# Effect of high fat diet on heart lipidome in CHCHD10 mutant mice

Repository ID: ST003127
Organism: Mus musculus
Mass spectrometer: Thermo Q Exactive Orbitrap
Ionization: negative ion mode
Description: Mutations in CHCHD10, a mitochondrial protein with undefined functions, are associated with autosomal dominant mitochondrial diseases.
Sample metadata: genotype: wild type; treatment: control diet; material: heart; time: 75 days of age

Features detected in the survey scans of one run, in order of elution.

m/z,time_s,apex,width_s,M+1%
593.0856,457,8.6e4,8,34
671.1021,457,5.4e4,8,44
564.3320,457,4.5e4,16,-
450.2996,458,1.0e5,10,26
323.2594,462,1.1e5,10,31
602.3492,463,6.4e4,10,42
984.1521,464,1.0e5,8,38
610.2678,465,3.5e5,9,24
650.2668,465,8.1e4,13,-
694.2272,465,5.3e4,9,-
820.2479,465,4.9e4,8,-
578.2873,466,4.8e5,9,26
600.2694,466,3.3e5,12,28
538.2684,466,3.3e5,11,27
564.2706,466,3.2e5,9,-
1051.5968,466,2.3e5,8,62
678.2557,466,2.1e5,11,27
632.2590,466,2.0e5,11,-
1068.5859,466,1.7e5,8,55
580.2348,466,1.7e5,8,32
1003.6747,466,1.6e5,9,54
606.2563,466,1.4e5,13,34
668.2563,466,1.3e5,11,23
581.2617,466,1.2e5,11,-
625.2318,466,1.1e5,9,42
701.2627,466,9.7e4,13,31
1103.5671,466,9.7e4,9,-
746.2432,466,9.6e4,9,32
1119.5864,466,9.3e4,8,42
1486.9078,466,8.4e4,7,96
628.2401,466,7.9e4,9,51
1442.9439,466,7.3e4,6,82
1041.5685,466,7.2e4,9,34
543.3052,466,7.0e4,8,23
648.2216,466,6.3e4,8,-
570.2792,466,6.3e4,8,-
1045.5795,466,6.2e4,8,-
627.2589,466,6.1e4,11,20
674.2436,466,6.1e4,12,-
1014.5389,466,6.0e4,7,-
1071.6609,466,5.7e4,7,75
480.0320,466,5.5e4,9,-
438.3184,466,4.6e4,6,-
650.9503,466,4.6e4,19,-
1109.5561,466,4.5e4,5,-
689.3769,466,4.4e4,11,-
1464.9264,467,1.4e5,6,-
999.5833,467,1.3e5,9,45
1081.5863,467,1.3e5,7,54
621.2382,467,1.2e5,9,42
752.2601,467,1.1e5,11,24
283.2638,467,1.1e5,9,10
650.2235,467,7.7e4,9,50
693.2197,467,7.0e4,9,-
594.2898,467,7.0e4,9,22
1136.5696,467,6.5e4,8,77
1067.5693,467,6.1e4,7,-
1113.5674,467,5.6e4,6,59
544.2803,467,5.5e4,8,-
1046.6036,467,5.3e4,9,66
646.4661,467,5.2e4,6,-
769.2494,467,4.9e4,14,-
827.3738,467,4.9e4,9,-
814.2307,467,4.8e4,9,-
649.2498,467,4.7e4,13,-
554.2429,467,4.7e4,11,-
684.2727,469,2.7e5,12,30
633.2768,469,2.4e5,12,34
623.2464,469,6.8e4,11,-
1059.6045,469,4.9e4,7,61
700.2468,470,1.1e5,11,-
736.2434,470,5.6e4,12,-
506.3253,471,3.4e5,10,29
685.2460,471,7.5e4,13,-
473.3069,472,6.2e4,10,39
514.1670,475,1.4e5,9,39
475.1641,475,9.4e4,9,26
412.2114,475,6.8e4,10,31
427.1587,475,5.8e4,9,35
463.2089,475,5.3e4,10,31
446.1327,475,5.0e4,10,27
473.1637,475,4.6e4,7,-
457.1918,476,9.7e4,7,23
395.2207,476,6.3e4,7,23
488.0752,476,5.4e4,9,27
525.1787,476,4.9e4,7,-
283.2436,476,4.4e4,9,-
582.3788,478,6.7e4,12,31
494.3264,481,5.3e4,9,27
623.3516,482,2.4e5,10,32
552.3684,482,8.5e4,10,29
649.3676,485,3.0e5,11,36
549.3167,492,5.4e4,10,40
576.3338,493,1.5e5,16,32
998.1695,495,4.7e4,10,35
582.3790,496,3.4e5,10,34
554.3839,497,6.6e4,11,28
602.3496,501,5.4e5,10,34
575.3304,501,2.2e5,9,-
585.3589,501,1.2e5,9,34
577.3264,501,7.8e4,10,41
494.3263,501,4.8e4,12,32
946.3516,502,2.2e5,10,57
451.1646,502,1.3e5,11,27
490.1674,502,1.1e5,10,36
929.3619,502,8.6e4,10,70
433.1916,502,7.9e4,9,21
539.3535,502,7.9e4,9,32
709.4001,502,6.9e4,7,42
449.1638,502,6.0e4,9,27
388.2116,502,5.7e4,9,23
494.1618,502,5.6e4,10,-
558.1549,502,5.6e4,11,42
464.0752,502,4.7e4,7,22
919.3327,502,4.6e4,10,65
519.1517,503,5.0e4,10,32
473.2835,503,5.0e4,16,34
532.3031,508,4.0e5,10,27
600.2911,508,1.3e5,10,30
668.2792,508,5.7e4,9,28
562.2934,508,5.3e4,10,-
522.2740,508,4.7e4,10,34
549.2938,509,1.7e5,10,29
594.2741,509,4.5e4,10,31
617.2825,509,4.5e4,10,32
584.2760,509,4.4e4,10,42
490.3314,512,8.4e4,10,27
329.2493,513,1.0e5,10,27
485.0698,515,5.1e4,12,24
776.1279,517,4.9e4,9,43
713.1324,517,4.4e4,11,37
494.3264,518,2.3e5,11,25
674.4979,518,5.6e4,12,44
628.3655,518,4.8e4,13,34
466.3317,523,6.1e4,10,26
379.1583,524,9.4e4,12,24
312.1729,524,8.8e4,11,-
457.1143,524,6.0e4,10,23
279.2335,525,4.0e5,11,20
293.1765,525,2.5e5,13,19
242.1767,525,2.0e5,10,14
297.1535,525,1.9e5,11,16
466.1674,525,1.3e5,10,29
481.3336,525,1.0e5,11,30
326.1884,525,9.5e4,11,11
265.1485,525,7.9e4,11,12
534.1550,525,7.5e4,11,38
427.1644,525,7.1e4,10,26
340.2039,525,6.9e4,12,-
363.2107,525,6.9e4,8,-
236.1059,525,6.5e4,15,-
473.2837,525,6.4e4,12,33
634.8829,525,6.3e4,10,50
398.1328,525,6.1e4,11,27
440.0754,525,5.9e4,8,25
364.2118,525,5.7e4,11,20
470.1618,525,5.5e4,7,20
439.1921,525,5.1e4,10,20
650.9509,525,4.9e4,13,56
221.1551,525,4.8e4,13,-
454.1146,525,4.8e4,7,-
499.3651,526,6.1e4,11,32
1012.1852,528,8.3e4,9,34
995.1947,528,6.6e4,9,36
551.3302,528,4.5e4,10,-
299.2598,529,2.1e5,10,19
578.3494,529,1.3e5,10,30
825.1101,535,1.9e5,10,43
882.5530,535,6.1e4,18,-
797.1149,535,6.0e4,10,43
971.5081,535,4.9e4,11,56
604.3654,536,2.2e5,10,31
842.1000,536,2.0e5,9,43
577.3462,536,7.1e4,10,-
325.2755,541,1.4e5,10,22
674.4980,542,1.0e5,10,38
329.2493,546,4.5e5,11,23
596.3949,549,2.7e5,11,36
649.3675,549,6.4e4,12,36
664.3826,549,4.4e4,11,32
923.5084,551,2.9e5,10,50
945.4896,551,6.1e4,12,61
550.2832,557,4.1e5,10,31
533.2928,557,3.6e5,10,33
601.2806,557,1.3e5,9,33
305.2492,557,7.0e4,10,23
523.2636,557,5.5e4,11,33
669.2682,557,4.7e4,10,28
595.2633,557,4.6e4,7,26
945.4900,569,1.1e5,10,48
923.5085,570,4.6e5,10,50
508.3418,574,8.3e4,10,28
736.5213,575,3.3e5,10,47
677.3988,585,7.1e4,13,39
651.3833,586,5.8e4,14,40
945.4901,588,1.8e5,10,51
467.3211,588,8.1e4,10,31
305.2492,590,5.7e4,11,20
479.3211,590,5.6e4,10,31
331.2650,593,8.8e4,10,22
949.5239,600,4.6e4,11,52
866.5578,604,1.1e5,26,51
604.3656,606,1.1e5,12,35
355.1591,608,9.0e4,10,13
341.2704,608,5.1e4,11,-
630.3811,609,1.5e5,11,32
603.3622,609,5.8e4,10,-
442.1675,610,6.8e4,11,33
864.5423,610,4.5e4,12,47
1023.2263,611,6.8e4,9,41
236.1059,611,6.7e4,27,-
510.1549,611,6.3e4,10,30
1040.2167,611,6.1e4,10,36
255.2335,612,1.1e5,14,18
650.9511,619,5.6e4,27,-
312.1728,620,8.6e4,25,11
818.5591,620,7.4e4,11,51
473.2837,620,6.8e4,22,28
429.1800,620,6.4e4,11,22
423.3279,620,6.1e4,27,41
248.9609,620,4.4e4,379,-
265.1485,621,7.9e4,22,13
366.2271,621,7.7e4,10,22
365.2259,621,7.1e4,10,-
634.8829,621,6.3e4,21,44
457.1292,621,5.2e4,11,-
221.1551,621,4.8e4,26,17
442.0911,621,4.7e4,12,22
242.9439,621,4.6e4,374,-
453.1312,621,4.6e4,11,21
293.1765,622,2.5e5,27,20
468.1830,622,1.3e5,11,35
381.1747,622,1.1e5,10,17
536.1707,622,8.6e4,14,34
400.1485,622,7.1e4,12,28
459.1298,622,6.8e4,11,23
598.4818,622,5.7e4,7,38
456.1303,622,4.7e4,11,-
281.2491,624,4.0e5,12,20
492.3470,627,2.5e5,11,27
925.5236,630,6.7e4,14,53
842.5575,635,7.6e4,12,52
971.5082,637,7.4e4,11,55
778.5050,637,5.4e4,25,46
865.5051,638,1.8e5,10,56
818.5592,642,4.5e4,12,48
804.5209,647,8.4e4,27,45
606.3811,651,1.3e5,11,32
925.5238,651,6.2e4,15,57
632.3968,652,1.2e5,11,36
841.5053,664,1.5e5,10,52
806.5366,671,4.5e4,14,56
822.5316,672,5.1e4,20,49
605.4077,673,3.6e5,11,39
673.3953,673,5.2e4,11,44
624.4264,673,4.8e4,12,31
842.5578,673,4.5e4,22,59
817.5051,686,3.5e5,11,52
878.5005,686,5.1e4,12,77
945.4902,687,2.2e5,11,52
764.5523,687,1.2e5,10,44
1013.4779,687,5.9e4,10,56
916.4733,687,4.8e4,13,107
762.5101,688,6.2e4,14,49
443.2484,697,5.7e4,16,34
866.5576,702,4.5e4,19,54
899.5320,709,1.6e5,11,52
867.5209,714,2.3e5,12,58
793.5049,716,1.7e5,11,49
854.5001,717,2.6e5,14,53
876.4821,718,4.4e4,12,54
604.4633,719,1.6e5,11,34
843.5210,719,6.6e4,11,50
949.5242,721,9.0e4,10,50
894.5893,724,7.5e4,15,50
880.5164,728,9.0e4,14,69
905.5217,730,6.8e4,14,57
1074.0201,730,6.4e4,12,104
1063.0298,732,1.8e5,12,111
769.5047,735,3.1e5,12,45
843.5208,745,1.3e5,11,47
634.8830,745,6.9e4,14,-
265.1485,746,5.3e4,30,-
574.4526,746,4.6e4,10,32
626.5131,749,2.1e5,11,35
609.5227,749,7.0e4,11,42
650.9510,749,5.4e4,30,47
852.4822,750,7.3e4,13,53
830.5003,751,4.7e5,13,55
940.5348,755,7.1e4,12,56
869.5365,755,6.5e4,12,70
872.5472,756,4.2e5,28,55
889.5383,756,4.4e4,28,48
283.2648,761,8.4e4,16,20
870.5892,761,7.1e4,11,52
856.5142,761,7.0e4,27,-
470.1988,761,4.9e4,11,30
949.5090,762,8.6e4,12,52
806.5362,765,1.2e5,16,50
618.4786,766,9.1e4,12,-
817.5049,766,7.7e4,11,55
574.4523,768,7.7e4,11,29
1370.7823,770,1.5e5,11,74
795.5203,771,1.0e5,11,54
866.5576,771,5.7e4,16,53
855.5052,771,5.6e4,13,-
804.5206,773,6.7e4,16,53
806.5001,778,1.2e5,15,43
1058.5382,779,4.9e4,11,49
939.5531,781,7.1e4,11,46
819.5205,782,4.4e5,15,52
990.5503,782,1.1e5,12,59
887.5083,782,5.7e4,13,50
857.5207,784,4.2e5,13,52
717.4731,784,7.6e4,12,41
925.5216,787,1.4e5,15,52
1167.7037,790,1.4e5,12,76
798.5313,790,9.8e4,16,-
898.5632,790,5.2e4,12,53
848.5470,792,5.9e5,13,54
916.5345,793,1.1e5,13,47
908.5409,793,5.1e4,11,34
1151.7088,797,1.6e5,12,57
743.4889,797,1.5e5,20,39
907.5386,797,8.7e4,12,-
869.5337,799,1.1e5,12,59
645.5115,799,6.5e4,10,50
869.4732,799,5.7e4,11,46
920.4679,799,4.6e4,12,50
951.4748,800,1.4e5,14,96
852.4821,800,1.2e5,12,48
782.5359,801,6.6e4,13,44
845.5366,804,6.4e4,13,53
235.9263,806,7.7e4,64,-
856.5158,806,7.1e4,15,-
890.5188,809,2.3e5,13,53
839.5211,809,1.5e5,22,51
958.5061,809,8.6e4,13,54
907.5033,809,5.5e4,13,-
812.5041,811,5.0e4,12,58
795.5199,815,2.8e5,12,53
1474.8292,815,7.4e4,14,97
652.4570,816,6.5e4,12,42
892.5334,817,1.4e5,13,57
1034.5365,817,9.9e4,11,48
841.5367,817,8.6e4,13,47
983.5381,817,6.9e4,13,-
960.5197,817,5.6e4,11,43
804.5198,817,4.9e4,30,-
966.5491,818,2.8e5,12,55
915.5522,818,1.6e5,12,-
904.5125,818,8.2e4,12,56
888.5337,818,6.4e4,11,65
969.5355,821,1.1e5,13,66
838.5201,822,1.2e5,23,-
978.5038,823,5.8e4,24,58
939.4789,823,5.4e4,12,76
916.5329,824,5.6e5,23,52
949.5072,824,4.0e5,13,61
984.5205,824,1.8e5,23,54
966.4964,824,1.7e5,12,54
821.5355,824,6.8e4,12,-
900.5166,824,6.7e4,22,-
1085.4814,824,5.8e4,12,63
1052.5109,824,5.7e4,22,64
854.4822,824,5.5e4,13,-
1011.4784,824,5.0e4,13,64
965.4814,824,4.6e4,12,-
1046.4924,824,4.5e4,24,-
1017.4944,826,1.3e5,13,66
837.4905,826,9.8e4,12,-
745.5044,826,6.9e4,14,-
1034.4807,827,5.0e4,14,85
834.5092,828,3.1e5,12,54
719.5357,829,3.4e5,12,41
924.5775,829,2.1e5,12,56
743.4893,830,1.0e5,13,41
722.4994,830,5.9e4,10,45
787.5246,830,5.8e4,12,-
975.5265,833,9.3e4,16,-
788.5248,833,6.8e4,23,48
810.5090,838,8.5e4,12,56
856.4974,838,5.5e4,11,-
761.4965,840,9.1e4,14,40
877.5438,840,7.4e4,6,-
748.5136,843,9.0e4,14,-
828.4816,844,1.2e5,10,55
588.4674,845,1.1e5,15,32
976.5296,845,1.0e5,23,47
1095.5122,845,9.2e4,12,72
723.4620,845,6.4e4,12,-
762.5414,845,6.2e4,7,-
1078.5227,846,1.9e5,19,-
933.5238,846,1.6e5,22,89
813.5391,846,1.2e5,9,-
1000.5039,846,1.0e5,22,68
1140.4934,846,9.0e4,8,58
1146.5114,846,6.8e4,16,55
808.5490,846,5.7e4,11,-
1044.5146,846,5.2e4,8,-
